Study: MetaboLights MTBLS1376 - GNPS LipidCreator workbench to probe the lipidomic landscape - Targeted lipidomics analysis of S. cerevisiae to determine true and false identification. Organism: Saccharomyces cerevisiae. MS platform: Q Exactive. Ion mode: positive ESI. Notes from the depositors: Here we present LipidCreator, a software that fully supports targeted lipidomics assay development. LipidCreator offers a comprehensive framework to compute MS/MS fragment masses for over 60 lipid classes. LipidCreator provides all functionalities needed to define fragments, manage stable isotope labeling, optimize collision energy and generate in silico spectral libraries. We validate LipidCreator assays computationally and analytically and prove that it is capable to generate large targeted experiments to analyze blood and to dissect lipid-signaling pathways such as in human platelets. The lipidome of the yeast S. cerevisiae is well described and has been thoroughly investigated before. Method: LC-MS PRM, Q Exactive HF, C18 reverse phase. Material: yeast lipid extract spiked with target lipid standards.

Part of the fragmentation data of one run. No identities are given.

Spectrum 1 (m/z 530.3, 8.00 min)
Large	387.3, 530.4
Medium	303.5, 359.2, 485.3, 495.4
Small	53.5, 55.8, 59.8, 67.6, 67.7, 73.7, 80.6, 82.6, 84.8, 92.7, 95.6, 130.0, 167.7, 174.2, 186.3, 235.1, 238.4, 291.2, 451.4

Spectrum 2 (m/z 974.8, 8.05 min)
Large	212.0
Medium	211.9, 211.9, 211.9, 212.0, 303.5
Small	68.1, 71.4, 72.1, 73.9, 77.8, 89.3, 133.6, 159.7, 171.6, 212.0, 221.7, 227.5, 238.4, 247.0, 324.4, 355.7, 494.0, 539.9, 669.7, 877.1, 928.4

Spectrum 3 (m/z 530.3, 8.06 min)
Large	387.3, 530.4
Medium	359.2
Small	50.1, 54.2, 55.6, 58.6, 67.2, 67.7, 70.6, 75.8, 88.3, 92.8, 114.3, 120.9, 127.9, 130.0, 145.3, 288.5, 291.2, 303.5, 314.7, 374.9, 475.8, 475.9, 485.3, 495.4

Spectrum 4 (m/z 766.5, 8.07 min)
Large	211.9, 212.0, 212.0
Medium	212.0, 212.0
Small	53.4, 57.7, 61.0, 65.1, 65.6, 70.4, 71.4, 71.4, 71.5, 76.6, 80.5, 83.0, 87.2, 88.0, 88.8, 117.7, 124.5, 150.7, 155.7, 205.8, 211.9, 540.2, 628.0

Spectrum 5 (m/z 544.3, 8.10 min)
Large	211.8
Medium	406.3, 424.3, 544.4
Small	51.3, 80.5, 90.3, 107.9, 224.3, 353.9, 544.4

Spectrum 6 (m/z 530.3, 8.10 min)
Large	211.9, 212.0, 212.0, 359.2, 387.3, 530.4
Medium	165.1, 211.9, 212.0, 485.3
Small	51.6, 54.2, 54.6, 69.3, 73.0, 87.6, 112.3, 127.9, 166.9, 177.1, 207.4, 291.2, 305.4, 408.8, 495.4

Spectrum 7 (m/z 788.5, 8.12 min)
Large	184.1, 211.9, 212.0, 212.0, 212.0
Medium	211.9, 303.5
Small	54.8, 55.9, 63.1, 64.8, 65.7, 69.1, 81.5, 84.1, 119.9, 170.4, 190.7, 198.7, 212.0, 212.0, 213.0, 218.2, 227.9, 265.7, 351.9, 496.5, 544.2

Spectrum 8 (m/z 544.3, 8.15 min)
Large	211.8
Medium	303.5, 406.3, 544.4, 544.4
Small	50.7, 79.7, 95.7, 126.5, 159.1, 186.1, 187.1, 218.1, 255.4, 266.8, 370.3, 390.3, 424.3, 464.7

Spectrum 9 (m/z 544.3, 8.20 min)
Large	211.8
Medium	211.8, 303.5, 406.3, 424.3, 544.4, 544.4
Small	51.2, 65.0, 65.0, 67.7, 92.8, 108.3, 114.4, 125.8, 267.7, 324.8, 371.1, 467.3, 474.0

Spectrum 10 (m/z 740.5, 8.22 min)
Large	211.9, 212.0, 212.0
Medium	184.1, 211.9, 212.0
Small	55.4, 58.3, 65.7, 68.7, 69.1, 71.3, 71.5, 75.4, 78.9, 81.1, 88.3, 105.2, 130.1, 136.5, 141.2, 150.3, 152.4, 154.0, 302.9, 323.0, 327.0, 458.2, 649.0, 689.9

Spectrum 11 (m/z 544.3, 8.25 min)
Large	211.8, 211.8, 406.3
Medium	303.5, 424.3, 544.4, 544.4
Small	51.7, 64.9, 66.9, 70.6, 70.7, 70.7, 73.1, 73.8, 75.9, 77.1, 78.7, 80.0, 84.5, 90.1, 94.6, 110.7, 126.2, 130.7, 136.2, 149.1, 154.4, 157.3, 406.3

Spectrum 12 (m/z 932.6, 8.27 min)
Large	212.0
Medium	212.0, 303.5, 540.8, 638.7
Small	65.6, 65.7, 65.8, 68.0, 68.4, 68.4, 71.4, 96.6, 97.2, 102.9, 106.4, 115.5, 117.3, 125.8, 150.5, 164.1, 191.0, 211.9, 264.0, 302.6, 315.2, 344.9, 357.1, 386.3, 399.5, 608.4, 671.6

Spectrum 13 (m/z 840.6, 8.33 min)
Large	184.1, 212.0, 546.8
Medium	212.0, 626.8, 644.8
Small	58.8, 63.0, 63.0, 65.4, 65.6, 67.4, 67.5, 71.1, 71.3, 71.3, 71.9, 75.6, 81.7, 89.3, 170.1, 211.9, 215.2, 227.3, 356.4, 469.9, 528.8, 619.0, 832.8, 840.6

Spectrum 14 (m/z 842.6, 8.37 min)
Large	212.0, 212.0
Medium	184.1, 744.4
Small	59.0, 60.6, 65.6, 65.6, 65.6, 67.4, 78.3, 79.7, 81.6, 82.0, 85.7, 107.1, 114.8, 154.5, 161.4, 173.1, 179.6, 203.7, 226.7, 303.8, 512.3, 570.9, 588.8, 775.9

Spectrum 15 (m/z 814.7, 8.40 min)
Large	211.7, 211.7
Medium	184.1
Small	61.9, 65.1, 65.5, 67.9, 70.8, 78.8, 83.7, 86.6, 111.9, 119.3, 142.7, 240.3, 469.9, 522.9

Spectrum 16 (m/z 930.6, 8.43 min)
Large	212.0
Medium	212.0, 303.5
Small	65.5, 66.6, 71.3, 77.9, 81.4, 89.3, 94.6, 97.9, 108.9, 200.3, 218.1, 246.5, 282.9, 331.7, 379.8, 569.5, 834.8

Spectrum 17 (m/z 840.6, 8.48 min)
Large	184.1, 546.8
Medium	170.1, 528.8, 626.8, 644.8, 712.9
Small	64.9, 67.1, 70.5, 71.1, 76.7, 80.5, 84.5, 90.9, 105.9, 144.5, 149.7, 149.9, 152.5, 212.7, 220.9, 222.1, 304.2, 837.6

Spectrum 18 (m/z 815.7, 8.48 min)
Large	212.0, 212.0
Medium	303.5
Small	58.1, 58.2, 62.9, 63.0, 68.3, 68.4, 71.1, 77.6, 78.9, 81.4, 109.3, 114.0, 184.1, 216.3, 332.5, 360.8, 397.1, 414.1, 526.2, 705.5, 784.0, 806.3

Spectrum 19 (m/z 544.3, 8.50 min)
Large	211.8, 211.8
Medium	128.2, 303.5
Small	56.8, 59.8, 66.8, 77.1, 77.1, 77.6, 80.6, 85.9, 88.4, 98.5, 105.8, 114.3, 162.1, 199.6, 247.2, 264.6, 308.7

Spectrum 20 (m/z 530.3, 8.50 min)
Large	212.0
Medium	359.2, 485.3
Small	53.9, 58.0, 58.1, 58.2, 59.4, 60.4, 65.4, 65.4, 65.4, 65.5, 65.5, 72.6, 73.0, 73.6, 74.6, 77.7, 77.7, 118.5, 133.1, 133.4, 156.9, 165.1, 180.9, 192.4, 281.7, 291.2, 307.8, 383.0, 397.7, 467.9, 530.4

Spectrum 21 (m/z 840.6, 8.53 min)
Large	184.1, 546.8
Medium	303.5, 528.8, 644.8, 840.6
Small	64.8, 65.1, 67.2, 67.5, 70.6, 75.1, 90.4, 95.9, 99.5, 103.4, 103.8, 116.7, 144.7, 176.2, 178.4, 271.2, 271.3, 299.6, 626.8, 712.1, 712.2, 822.6

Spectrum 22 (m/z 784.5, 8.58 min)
Large	212.0, 212.0
Medium	211.9, 392.8
Small	68.4, 68.4, 68.4, 71.3, 73.8, 74.0, 74.4, 78.7, 79.9, 91.2, 97.5, 98.5, 108.7, 112.8, 126.0, 143.4, 166.4, 291.3, 387.6, 396.5, 554.0, 607.1, 661.1, 676.6, 729.0, 779.2

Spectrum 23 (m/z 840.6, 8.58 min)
Large	184.1, 546.8
Medium	528.8, 644.8
Small	62.4, 63.6, 64.9, 75.8, 81.5, 96.5, 100.6, 140.7, 146.6, 148.4, 161.3, 169.5, 200.9, 214.5, 284.5, 527.0, 702.5, 712.6, 712.6, 840.6

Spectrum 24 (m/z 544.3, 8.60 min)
Large	211.8, 211.8
Medium	303.5
Small	53.9, 61.2, 65.7, 74.6, 82.0, 84.4, 108.5, 128.6, 134.4, 148.5, 151.0, 157.7, 182.5, 204.1, 210.3, 267.1, 293.1, 305.3, 392.7, 423.5, 544.4, 544.4

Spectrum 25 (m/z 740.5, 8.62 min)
Large	212.0, 212.0
Medium	211.9, 211.9, 303.5
Small	53.0, 59.1, 60.5, 74.5, 85.2, 109.5, 172.8, 240.7, 251.5, 308.3, 308.3, 345.4, 442.9

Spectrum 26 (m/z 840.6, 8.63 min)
Large	184.1, 546.8
Medium	303.5, 528.8, 644.8, 712.7, 840.6
Small	62.4, 70.6, 76.0, 77.1, 77.2, 84.1, 88.4, 118.3, 122.2, 135.0, 141.4, 178.6, 188.7, 216.1, 231.9, 241.4, 382.1, 469.2, 626.8, 647.5

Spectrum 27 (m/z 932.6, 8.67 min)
Large	212.0, 212.0
Medium	540.8, 638.7
Small	64.7, 65.7, 65.7, 68.2, 68.3, 68.4, 77.8, 81.4, 95.5, 126.4, 211.9, 233.9, 255.9, 292.7, 749.0, 903.9

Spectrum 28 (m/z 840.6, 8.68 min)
Large	184.1, 546.8
Medium	170.1, 303.5, 396.6, 528.8, 626.8, 644.8, 712.2
Small	65.0, 65.0, 65.0, 65.1, 65.1, 67.6, 70.6, 70.7, 72.1, 84.5, 366.2, 797.2

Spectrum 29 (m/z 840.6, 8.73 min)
Large	212.0, 212.0, 546.8
Medium	170.1, 184.1, 303.5, 528.8, 626.8, 644.8
Small	58.4, 63.0, 64.1, 65.6, 72.1, 75.5, 77.8, 89.4, 102.9, 113.3, 124.7, 145.3, 149.4, 227.6, 300.7, 326.6, 350.3, 445.8, 453.7, 461.4, 586.4, 682.8, 752.3, 782.9, 818.4

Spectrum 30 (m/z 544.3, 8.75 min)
Large	212.0
Medium	212.0, 303.5
Small	52.1, 52.4, 56.1, 57.0, 58.2, 59.3, 64.8, 68.2, 68.3, 76.1, 88.8, 94.4, 94.5, 148.4, 164.0, 168.3, 178.1, 203.6, 211.9, 247.0, 255.5, 258.2, 300.3, 358.1, 406.3, 432.1, 460.3, 537.3, 544.4
